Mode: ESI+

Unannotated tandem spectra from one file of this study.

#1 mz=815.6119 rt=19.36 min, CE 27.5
Ion m/z	rel. int. (%)
86.0962	12
124.9995	5
184.0730	100
185.0766	13
186.0776	4

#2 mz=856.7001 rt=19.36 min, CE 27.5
Ion m/z	rel. int. (%)
60.0557	77
67.0544	53
71.0853	41
81.0698	93
86.0961	34
95.0852	93
109.1012	49
184.0729	50
495.4395	100

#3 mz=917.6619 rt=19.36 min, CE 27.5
Ion m/z	rel. int. (%)
67.0542	54
79.0540	51
81.0697	100
91.0539	75
93.0697	51
95.0852	89
105.0700	59
109.1009	50
117.0695	46
184.0730	96

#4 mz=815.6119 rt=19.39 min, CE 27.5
Ion m/z	rel. int. (%)
86.0962	12
124.9996	5
184.0730	100
185.0767	12
186.0773	4

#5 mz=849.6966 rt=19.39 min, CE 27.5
Ion m/z	rel. int. (%)
86.0963	17
184.0730	100
849.6903	15

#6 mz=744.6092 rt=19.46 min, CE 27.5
Ion m/z	rel. int. (%)
81.0695	22
95.0852	35
109.1008	26
184.0730	100
744.6033	23

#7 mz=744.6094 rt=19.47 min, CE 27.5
Ion m/z	rel. int. (%)
81.0697	21
95.0853	32
184.0731	100
744.6065	30

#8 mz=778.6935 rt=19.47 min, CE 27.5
Ion m/z	rel. int. (%)
59.0605	30
60.0558	100
60.0809	67

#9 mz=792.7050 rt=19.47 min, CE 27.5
Ion m/z	rel. int. (%)
58.0653	4
74.0600	4
74.0963	100
184.0730	15
185.0767	3
496.3960	5
524.4312	4

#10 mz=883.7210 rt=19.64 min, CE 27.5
Ion m/z	rel. int. (%)
67.0542	66
69.0699	39
81.0697	87
93.0699	39
95.0853	100
109.1008	52
121.1010	32
547.4695	30
548.4747	59
626.5173	32

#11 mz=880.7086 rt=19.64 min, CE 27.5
Ion m/z	rel. int. (%)
81.0697	100
95.0854	80
98.3452	100

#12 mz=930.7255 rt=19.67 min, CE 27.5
Ion m/z	rel. int. (%)
67.0541	63
81.0697	73
95.0854	100
125.0958	76
